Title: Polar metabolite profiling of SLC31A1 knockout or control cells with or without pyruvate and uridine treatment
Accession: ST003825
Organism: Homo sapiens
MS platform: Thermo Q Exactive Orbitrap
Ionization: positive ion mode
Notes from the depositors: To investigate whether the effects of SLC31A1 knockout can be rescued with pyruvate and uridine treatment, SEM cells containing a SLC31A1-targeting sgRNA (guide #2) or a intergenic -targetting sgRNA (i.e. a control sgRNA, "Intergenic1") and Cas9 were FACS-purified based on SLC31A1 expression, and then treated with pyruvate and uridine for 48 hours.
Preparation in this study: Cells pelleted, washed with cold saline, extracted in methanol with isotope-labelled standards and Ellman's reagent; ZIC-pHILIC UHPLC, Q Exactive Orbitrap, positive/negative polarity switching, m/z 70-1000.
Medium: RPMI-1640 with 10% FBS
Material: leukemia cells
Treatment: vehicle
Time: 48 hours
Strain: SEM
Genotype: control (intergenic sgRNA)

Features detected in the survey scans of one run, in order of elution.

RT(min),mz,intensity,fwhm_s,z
2.03,373.060,6.4e4,10,-
2.05,380.035,2.2e5,16,-
2.05,180.175,1.6e5,15,-
2.05,309.126,1.5e5,22,-
2.05,208.169,1.0e5,40,-
2.05,648.625,9.5e4,49,-
2.05,181.159,6.9e4,18,-
2.05,171.185,6.1e4,18,-
2.05,973.730,5.9e4,21,-
2.08,388.253,4.0e5,22,1
2.08,198.185,2.2e5,45,-
2.08,237.169,1.9e5,46,-
2.08,517.120,8.6e4,9,-
2.08,722.505,6.6e4,12,-
2.08,209.092,6.5e4,12,-
2.08,227.164,6.0e4,16,-
2.08,468.973,5.5e4,15,-
2.08,203.062,4.8e4,7,-
2.10,442.036,2.8e5,18,-
2.10,180.102,1.6e5,39,-
2.10,236.047,1.5e5,18,-
2.10,302.243,1.5e5,16,-
2.10,216.196,1.4e5,24,-
2.10,274.274,1.3e5,61,-
2.10,732.577,1.2e5,19,-
2.10,421.317,1.0e5,12,-
2.10,163.148,1.0e5,45,-
2.10,252.098,1.0e5,33,-
2.10,476.003,9.7e4,19,-
2.10,193.061,7.8e4,6,-
2.10,432.309,7.6e4,6,-
2.10,101.071,6.8e4,13,-
2.10,142.123,6.4e4,15,-
2.10,136.112,5.3e4,9,-
2.10,721.502,4.8e4,9,-
2.10,210.170,4.7e4,7,-
2.13,207.124,9.4e4,94,-
2.13,450.320,7.6e4,7,-
2.15,193.143,2.6e5,15,-
2.15,230.175,2.3e5,12,-
2.15,451.061,9.6e4,10,-
2.18,427.094,1.7e5,12,-
2.18,327.200,1.1e5,13,-
2.18,400.242,1.1e5,40,-
2.18,516.008,1.0e5,9,-
2.18,223.154,7.5e4,19,-
2.20,702.533,1.3e5,30,-
2.20,144.138,7.8e4,98,-
2.20,219.113,6.5e4,6,-
2.20,310.221,6.2e4,9,-
2.20,270.103,6.0e4,19,-
2.20,306.125,5.7e4,9,-
2.20,165.102,5.1e4,13,-
2.23,283.175,4.0e5,12,-
2.23,214.180,1.9e5,69,-
2.23,166.050,1.7e5,10,-
2.23,224.029,1.7e5,12,-
2.23,758.591,7.2e4,19,-
2.23,733.585,7.0e4,12,-
2.23,286.248,7.0e4,18,-
2.25,196.097,2.0e5,13,-
2.25,749.612,1.2e5,64,-
2.25,200.164,9.7e4,58,-
2.25,302.195,7.6e4,10,-
2.25,732.603,6.0e4,15,-
2.25,729.587,5.2e4,12,-
2.28,816.638,3.6e5,71,1
2.28,198.149,2.6e5,13,-
2.28,87.734,2.5e5,15,-
2.28,446.991,2.4e5,10,-
2.28,802.623,1.5e5,71,1
2.28,870.988,1.0e5,15,-
2.28,367.004,8.7e4,12,-
2.28,868.670,8.6e4,43,-
2.28,432.084,7.9e4,9,-
2.28,213.160,6.5e4,86,-
2.30,370.045,1.8e5,21,-
2.30,439.026,1.4e5,13,-
2.30,174.149,1.4e5,37,-
2.30,215.139,1.3e5,7,-
2.30,365.007,1.3e5,7,-
2.30,787.658,1.3e5,48,-
2.30,866.654,1.2e5,24,-
2.30,161.046,1.1e5,18,-
2.30,462.966,1.1e5,10,-
2.30,785.645,9.9e4,48,-
2.30,870.686,9.8e4,63,-
2.30,373.061,9.0e4,34,-
2.30,216.159,8.8e4,9,-
2.30,152.107,7.2e4,49,-
2.30,826.662,7.2e4,49,-
2.30,272.222,6.7e4,13,-
2.30,158.117,5.6e4,16,-
2.30,280.100,5.1e4,9,-
2.30,279.180,4.8e4,12,-
2.33,842.653,2.0e5,58,1
2.33,240.143,9.4e4,49,-
2.33,167.106,8.6e4,28,-
2.33,252.189,8.2e4,13,-
2.33,194.085,7.6e4,30,-
2.33,774.534,7.0e4,40,-
2.33,258.170,6.8e4,25,-
2.35,393.158,1.8e5,49,-
2.35,394.068,1.2e5,36,-
2.35,183.101,7.3e4,49,-
2.35,721.501,5.6e4,15,-
2.38,357.087,2.5e5,21,-
2.38,212.149,2.4e5,37,-
2.38,398.046,1.3e5,45,-
2.38,241.082,1.1e5,10,-
2.38,213.098,1.0e5,117,-
2.38,403.123,7.3e4,16,-
2.38,231.124,6.2e4,40,-
2.38,84.064,5.5e4,33,-
2.40,564.356,8.2e4,10,-
2.40,193.061,6.6e4,25,-
2.43,222.052,9.0e4,33,-
2.43,142.123,6.7e4,19,-
2.43,310.110,5.3e4,12,-
2.45,167.073,1.9e5,10,-
2.45,168.079,1.8e5,37,-
2.45,208.016,1.6e5,16,-
2.45,169.085,1.2e5,42,-
2.45,191.101,8.0e4,10,-
2.45,210.013,7.7e4,9,-
2.45,327.200,7.6e4,16,-
2.45,389.256,6.1e4,9,-
2.45,155.107,5.8e4,16,-
2.45,247.088,5.0e4,15,-
2.48,169.133,1.1e5,39,-
2.48,517.121,7.5e4,12,-
2.48,223.154,6.3e4,12,-
2.48,88.112,6.0e4,10,-
2.48,165.102,5.5e4,12,-
2.48,871.690,5.5e4,9,-
2.48,130.050,5.3e4,25,-
2.50,294.054,1.5e5,18,-
2.50,156.138,1.2e5,54,-
2.50,136.112,5.4e4,16,-
2.53,224.029,8.7e4,21,-
2.53,250.138,8.6e4,15,-
2.53,516.008,6.3e4,9,-
2.53,153.091,5.9e4,13,-
2.53,345.230,5.4e4,10,-
2.55,206.092,8.8e4,51,-
2.55,432.084,6.9e4,12,-
2.55,164.074,5.2e4,9,-
2.58,168.123,3.4e5,14,-
2.58,338.097,1.3e5,24,-
2.58,113.107,1.1e5,101,-
2.58,405.139,1.1e5,37,-
2.58,198.112,9.0e4,40,-
2.58,568.990,8.6e4,21,-
2.58,352.114,7.9e4,25,-
2.58,184.133,6.7e4,31,-
2.58,478.090,6.5e4,25,-
2.58,136.076,6.3e4,27,-
2.58,219.113,5.3e4,12,-
2.58,156.102,5.1e4,15,-
2.60,347.079,3.1e5,30,-
2.60,130.086,2.1e5,39,-
2.60,227.102,1.3e5,49,-
2.60,211.108,1.1e5,48,-
2.60,229.070,1.0e5,33,-
2.60,183.113,6.4e4,25,-
2.63,431.035,4.0e5,36,1
2.63,506.085,6.5e4,16,-
2.63,132.102,5.9e4,11,-
2.63,216.159,5.9e4,16,-
2.65,197.092,2.1e5,51,-
2.65,388.056,1.6e5,18,-
2.65,261.087,1.5e5,22,-
2.65,295.091,1.3e5,60,-
2.65,299.086,1.3e5,34,-
2.65,133.086,1.0e5,45,-
2.65,89.059,9.6e4,42,-
2.65,365.007,9.0e4,18,-
2.65,324.082,7.9e4,30,-
2.65,761.985,7.6e4,21,-
2.65,241.154,6.1e4,51,-
2.65,91.054,5.6e4,12,-
2.65,361.049,5.2e4,13,-
2.68,283.029,1.8e5,21,-
2.68,212.055,1.5e5,48,-
2.68,178.097,1.4e5,39,-
2.68,376.058,9.7e4,36,-
2.68,227.066,9.4e4,21,-
2.68,217.107,8.9e4,89,-
2.68,248.103,7.4e4,33,-
2.68,528.180,7.2e4,9,-
2.68,181.097,7.1e4,40,-
2.68,241.071,6.8e4,12,-
2.68,421.016,6.5e4,19,-
2.68,219.057,6.2e4,18,-
2.70,111.055,2.3e5,55,-
2.70,298.096,2.1e5,15,-
2.70,266.113,1.4e5,51,-
2.70,283.092,1.1e5,43,-
2.70,355.062,1.0e5,48,-
2.70,341.042,7.1e4,12,-
2.70,239.079,6.6e4,36,-
2.70,197.044,6.5e4,12,-
2.70,265.070,5.9e4,7,-
2.70,147.055,5.2e4,15,-
2.73,146.980,3.8e5,36,-
2.73,250.118,2.8e5,52,-
2.73,216.123,2.5e5,42,-
2.73,322.102,1.4e5,22,-
2.73,267.097,1.2e5,51,-
2.73,461.009,1.1e5,36,-
2.73,423.150,1.0e5,31,-
2.73,421.134,9.9e4,27,-
2.73,177.112,9.5e4,39,-
2.73,355.171,9.5e4,34,-
2.73,234.077,9.0e4,48,-
2.73,228.087,8.9e4,53,-
2.73,500.196,8.5e4,10,-
2.73,314.180,6.9e4,9,-
2.73,142.086,6.5e4,33,-
2.73,351.165,5.9e4,24,-
2.73,116.071,5.6e4,34,-
2.75,128.051,2.4e5,9,-
2.75,134.081,2.1e5,15,-
2.75,208.154,1.9e5,16,-
2.75,278.113,1.8e5,43,-
2.75,554.104,1.7e5,21,-
2.75,355.112,1.7e5,46,-
2.75,181.026,1.5e5,19,-
2.75,199.096,1.4e5,42,-
2.75,122.079,1.3e5,33,-
2.75,339.081,1.2e5,36,-
2.75,475.073,1.0e5,16,-
2.75,118.050,1.0e5,6,-
2.75,209.092,1.0e5,66,-
2.75,211.045,9.3e4,34,-
2.75,233.915,6.4e4,9,-
2.75,235.913,6.3e4,12,-
2.75,142.050,6.3e4,6,-
2.75,88.112,6.2e4,19,-
2.75,391.073,6.1e4,10,-
2.75,103.955,5.9e4,18,-
2.75,100.076,5.7e4,28,-
2.75,238.118,5.7e4,21,-
2.78,162.103,1.9e5,16,-
2.78,166.090,1.9e5,34,-
2.78,332.330,1.9e5,49,-
2.78,166.105,1.7e5,12,-
2.78,148.087,1.2e5,40,-
2.78,166.041,7.7e4,34,-
2.78,124.076,7.5e4,54,-
2.78,249.087,6.9e4,33,-
2.78,232.108,6.8e4,36,-
2.78,349.109,5.5e4,19,-
2.78,239.128,5.1e4,13,-
2.80,214.107,1.7e5,42,-
2.80,278.074,1.2e5,15,-
2.80,281.113,9.7e4,39,-
2.80,164.067,8.5e4,86,-
2.80,90.055,7.9e4,27,-
2.80,166.086,5.7e4,30,-
2.80,420.317,5.1e4,12,-
2.80,213.123,5.0e4,21,-
2.83,172.097,8.2e4,60,-
2.83,248.077,8.0e4,15,-
2.83,268.960,7.1e4,31,-
2.83,171.065,6.9e4,19,-
2.83,168.105,6.6e4,13,-
2.83,290.268,5.4e4,9,-
2.83,341.140,5.0e4,12,-
2.85,170.117,2.6e5,36,-
2.85,273.060,1.5e5,13,-
2.85,524.096,1.4e5,48,-
2.85,141.055,1.3e5,10,-
2.85,229.154,1.2e5,46,-
2.85,202.180,1.1e5,45,-
2.85,324.064,6.4e4,10,-
2.85,160.097,5.8e4,16,-
2.85,268.093,5.2e4,13,-
2.88,271.092,2.9e5,31,-
2.88,188.128,1.1e5,31,-
2.88,142.123,8.7e4,31,-
2.88,216.050,7.0e4,31,-
2.88,111.092,5.1e4,24,-
2.90,104.070,3.5e5,66,-
2.90,120.065,2.4e5,70,-
2.90,170.092,1.2e5,16,-
2.90,280.128,1.1e5,28,-
2.90,188.055,1.0e5,40,-
2.93,239.102,2.5e5,34,-
2.93,253.082,1.5e5,27,-
2.93,198.076,1.2e5,37,-
2.93,371.107,5.8e4,45,-
2.93,264.107,5.5e4,19,-
2.95,141.066,4.1e5,12,-
2.95,498.879,2.0e5,22,-
2.95,192.087,1.6e5,12,-
2.95,185.044,1.2e5,22,-
2.95,172.060,1.2e5,19,-
2.95,129.102,9.4e4,101,-
2.95,157.170,8.3e4,57,-
2.95,240.086,5.4e4,19,-
2.98,268.129,2.4e5,42,-
2.98,188.092,2.0e5,39,-
2.98,184.084,1.7e5,16,-
2.98,243.112,1.6e5,15,-
2.98,296.123,1.4e5,49,-
2.98,305.302,1.1e5,40,-
2.98,158.081,1.1e5,52,-
2.98,294.108,8.4e4,57,-
2.98,298.139,6.6e4,7,-
2.98,179.081,6.4e4,45,-
3.00,482.904,4.2e5,25,1
3.00,340.112,3.1e5,36,-
3.00,136.087,2.9e5,18,-
3.00,218.102,1.7e5,31,-
3.00,246.170,1.5e5,21,-
3.00,911.847,1.1e5,15,1
3.00,128.071,9.8e4,55,-
3.00,164.082,7.0e4,25,-
3.00,472.914,6.8e4,7,-
3.00,547.059,6.1e4,19,-
3.00,161.165,5.9e4,40,-
3.00,153.091,5.4e4,28,-
3.00,253.128,5.3e4,13,-
3.00,259.128,5.2e4,16,-
3.02,170.045,2.4e5,43,-
3.02,303.070,1.8e5,10,-
3.02,225.087,8.1e4,42,-
3.02,154.086,7.6e4,9,-
3.02,151.050,6.5e4,39,-
3.05,162.076,3.6e5,18,-
3.05,156.065,2.6e5,92,-
3.05,548.010,1.3e5,22,-
3.05,131.060,9.2e4,30,-
3.05,184.108,7.9e4,34,-
3.05,532.015,7.9e4,16,-
3.05,204.123,6.8e4,25,-
3.05,230.102,6.2e4,15,-
3.07,279.058,2.5e5,18,-
3.07,910.845,2.4e5,16,-
3.07,126.055,2.2e5,43,-
3.07,894.845,2.1e5,15,1
3.07,196.060,2.0e5,65,-
3.07,159.076,1.7e5,58,-
3.07,140.071,1.7e5,19,-
3.07,211.071,1.6e5,53,-
3.07,900.854,8.5e4,12,-
3.07,217.070,8.2e4,25,-
3.07,308.220,6.4e4,29,-
3.07,88.112,6.3e4,12,-
3.07,126.074,5.7e4,13,-
3.07,258.097,5.4e4,13,-
3.07,257.113,4.8e4,22,-
3.10,271.045,2.9e5,19,-
3.10,327.117,1.9e5,25,-
3.10,523.955,1.5e5,25,-
3.10,278.144,8.8e4,22,-
3.10,599.056,8.6e4,18,-
3.10,172.116,8.4e4,70,-
3.10,626.009,7.7e4,21,-
3.10,97.076,5.6e4,15,-
3.10,193.061,5.5e4,21,-
3.10,450.920,4.3e4,6,-
3.12,167.094,3.0e5,19,-
3.12,311.073,2.7e5,9,-
3.12,905.889,2.6e5,19,1
3.12,97.102,7.9e4,15,-
3.12,285.107,7.8e4,34,-
3.12,181.026,6.6e4,9,-
3.12,292.092,5.9e4,16,-
3.12,184.080,4.9e4,13,-
3.15,255.097,1.4e5,19,-
3.15,896.843,8.8e4,10,-
3.15,667.007,8.6e4,18,-
3.15,138.079,8.4e4,43,-
3.15,168.104,7.6e4,16,-
3.15,288.119,7.0e4,19,-
3.15,182.165,6.7e4,114,-
3.15,193.133,5.8e4,92,-
3.15,240.142,5.5e4,46,-
3.15,148.063,5.3e4,15,-
3.15,97.652,4.9e4,7,-
3.17,307.216,2.4e5,34,-
3.17,245.065,1.8e5,21,-
3.17,239.175,1.5e5,34,-
3.17,193.078,1.4e5,13,-
3.17,881.870,1.4e5,15,-
3.17,329.097,1.3e5,25,-
3.17,119.060,1.3e5,21,-
3.17,199.108,1.1e5,36,-
3.17,123.080,6.6e4,25,-
3.20,120.068,2.8e5,53,-
3.20,373.122,2.5e5,18,-
3.20,208.108,2.0e5,55,-
3.20,169.060,1.9e5,15,-
3.20,124.039,1.5e5,16,-
3.20,182.092,1.2e5,46,-
3.20,287.123,1.1e5,64,-
3.20,84.044,1.0e5,25,-
3.20,306.081,9.6e4,15,-
